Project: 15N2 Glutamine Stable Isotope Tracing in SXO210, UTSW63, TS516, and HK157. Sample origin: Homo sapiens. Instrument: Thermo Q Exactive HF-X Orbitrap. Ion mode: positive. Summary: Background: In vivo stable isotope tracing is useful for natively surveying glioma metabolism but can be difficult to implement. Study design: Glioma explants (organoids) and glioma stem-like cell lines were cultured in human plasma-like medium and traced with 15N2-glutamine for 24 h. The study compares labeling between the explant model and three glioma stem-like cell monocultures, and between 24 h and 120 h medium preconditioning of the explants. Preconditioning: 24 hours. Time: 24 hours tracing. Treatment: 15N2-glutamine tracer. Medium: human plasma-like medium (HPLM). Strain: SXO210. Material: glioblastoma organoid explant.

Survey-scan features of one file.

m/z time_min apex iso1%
206.139 3.87 7.2e4 -
316.174 3.87 6.4e4 -
546.252 3.89 1.6e5 -
341.180 3.89 1.1e5 -
326.231 3.89 8.7e4 -
176.091 3.89 8.1e4 -
704.513 3.89 7.4e4 -
842.584 3.89 4.2e4 -
358.206 3.91 5.5e5 -
154.122 3.91 8.2e4 -
285.130 3.91 7.3e4 -
258.169 3.93 1.4e5 -
216.122 3.93 1.2e5 -
452.320 3.93 9.3e4 -
232.190 3.93 9.0e4 -
332.242 3.93 7.2e4 -
432.278 3.93 7.0e4 -
259.129 3.93 3.9e4 -
346.221 3.95 2.4e5 -
260.185 3.95 1.7e5 -
234.206 3.95 1.5e5 -
226.143 3.95 1.2e5 -
193.133 3.95 7.5e4 -
168.113 3.95 6.5e4 -
209.153 3.95 5.8e4 -
792.998 3.95 4.9e4 -
432.236 3.95 3.8e4 -
362.304 3.97 3.5e5 25
123.080 3.97 9.8e4 -
127.086 3.97 7.0e4 -
119.085 3.97 6.5e4 -
518.221 3.99 4.8e5 26
209.041 3.99 2.1e5 -
511.322 3.99 1.7e5 -
202.143 3.99 8.6e4 -
629.548 3.99 7.3e4 -
194.117 3.99 7.1e4 -
169.085 3.99 6.7e4 -
168.068 3.99 6.5e4 -
73.028 3.99 3.3e4 -
152.070 4.01 2.5e5 -
84.044 4.01 1.9e5 -
210.134 4.01 1.7e5 -
244.263 4.01 9.2e4 -
271.165 4.01 8.7e4 -
204.123 4.01 7.5e4 -
243.287 4.01 5.5e4 -
252.108 4.01 4.7e4 -
151.075 4.01 4.7e4 -
286.309 4.01 4.6e4 -
653.547 4.01 4.4e4 -
98.984 4.01 4.4e4 -
206.066 4.01 4.3e4 -
191.092 4.01 3.7e4 -
208.117 4.01 3.7e4 -
232.153 4.03 4.6e5 -
179.063 4.03 6.6e4 -
113.107 4.03 5.1e4 -
145.133 4.03 4.9e4 -
208.108 4.03 4.8e4 -
817.576 4.03 4.3e4 -
230.957 4.03 3.4e4 -
471.197 4.05 5.9e4 -
364.300 4.05 5.5e4 -
291.252 4.05 4.4e4 -
152.948 4.05 3.7e4 -
132.102 4.07 6.8e5 -
186.123 4.07 4.2e5 -
190.107 4.07 1.8e5 -
184.133 4.07 1.5e5 -
450.268 4.07 1.2e5 -
415.231 4.07 1.2e5 -
245.113 4.07 9.4e4 -
194.081 4.07 7.6e4 -
138.066 4.07 7.1e4 -
304.247 4.07 6.1e4 -
114.055 4.07 5.7e4 -
828.514 4.07 5.4e4 -
328.320 4.07 5.3e4 -
762.526 4.07 4.6e4 -
793.566 4.07 3.2e4 -
156.138 4.09 6.2e4 -
300.201 4.09 6.0e4 -
251.216 4.09 5.7e4 -
115.094 4.09 5.1e4 -
213.113 4.09 5.0e4 -
297.153 4.11 1.4e5 -
455.223 4.11 7.0e4 -
512.325 4.11 5.1e4 -
194.138 4.11 3.8e4 -
150.109 4.12 1.4e5 -
194.119 4.12 1.1e5 -
150.146 4.12 9.7e4 -
98.060 4.12 8.5e4 -
127.050 4.12 5.2e4 -
150.123 4.12 4.4e4 -
74.061 4.12 4.1e4 -
158.081 4.12 3.8e4 -
424.361 4.12 3.7e4 -
748.540 4.12 3.1e4 -
